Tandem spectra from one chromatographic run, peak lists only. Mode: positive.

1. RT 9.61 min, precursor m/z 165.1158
148.0875 (30), 125.0736 (17), 124.0878 (100), 122.0815 (31)

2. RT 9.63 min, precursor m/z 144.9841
144.9809 (100), 131.9612 (13), 129.0291 (9), 122.9661 (6), 121.9664 (64), 104.0423 (9), 103.9543 (15)

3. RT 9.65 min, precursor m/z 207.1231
207.1215 (100), 166.0950 (21), 165.1121 (42), 148.0811 (8), 124.0851 (22), 104.0411 (9), 80.9505 (11)

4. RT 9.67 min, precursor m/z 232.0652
230.1467 (70), 190.9697 (51), 190.9001 (100), 148.0918 (100), 147.0087 (70), 104.0262 (28), 104.0123 (44)

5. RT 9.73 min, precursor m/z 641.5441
639.4087 (45), 638.5909 (70), 603.4218 (51), 495.0514 (55), 474.2399 (61), 394.9672 (92), 394.4255 (57), 346.1657 (61), 319.0835 (65), 311.2880 (90), 273.1635 (77), 233.1726 (100), 197.0780 (50), 166.1013 (64)

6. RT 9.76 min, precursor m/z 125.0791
108.0792 (100), 107.0614 (86), 85.0411 (96)

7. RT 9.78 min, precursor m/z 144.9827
144.9845 (52), 131.9590 (11), 122.1621 (3), 121.9657 (100)

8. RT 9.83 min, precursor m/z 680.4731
664.4525 (58), 663.4449 (100), 607.3919 (32), 552.3281 (22), 551.3547 (25), 551.3218 (44), 496.2689 (63), 495.2697 (39), 439.2021 (75), 384.1450 (22), 383.1429 (34), 327.0681 (28), 292.2160 (22), 144.0211 (22)

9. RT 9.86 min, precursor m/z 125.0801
125.0874 (23), 124.0882 (100)

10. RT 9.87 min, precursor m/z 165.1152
165.1123 (100), 124.0910 (18)

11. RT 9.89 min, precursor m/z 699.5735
699.5717 (100), 680.4944 (1), 672.4727 (1), 563.3813 (1), 525.4670 (1), 389.2435 (1), 349.2566 (1), 273.1994 (1), 213.1454 (1), 208.0913 (1), 167.0770 (1), 118.0980 (1), 117.0896 (1), 76.0469 (1)

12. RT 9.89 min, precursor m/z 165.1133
165.1113 (100), 149.0471 (8), 135.9698 (19), 125.0756 (12), 124.0864 (35)

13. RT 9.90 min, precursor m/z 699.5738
699.5730 (100), 696.6516 (1), 536.3765 (1), 447.3053 (1), 234.1776 (1), 233.1827 (1), 195.1492 (1), 175.1375 (1)

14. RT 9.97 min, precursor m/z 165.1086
148.0859 (33), 124.0863 (100)

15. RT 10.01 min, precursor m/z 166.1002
166.0994 (100), 125.0730 (4), 124.0880 (32)

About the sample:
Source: Homo sapiens
Mass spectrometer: maXis
Preparation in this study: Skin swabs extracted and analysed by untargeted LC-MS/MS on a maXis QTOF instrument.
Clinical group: psoriasis
Material: skin swab
Study: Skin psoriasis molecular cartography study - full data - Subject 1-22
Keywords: Skin, Psoriasis
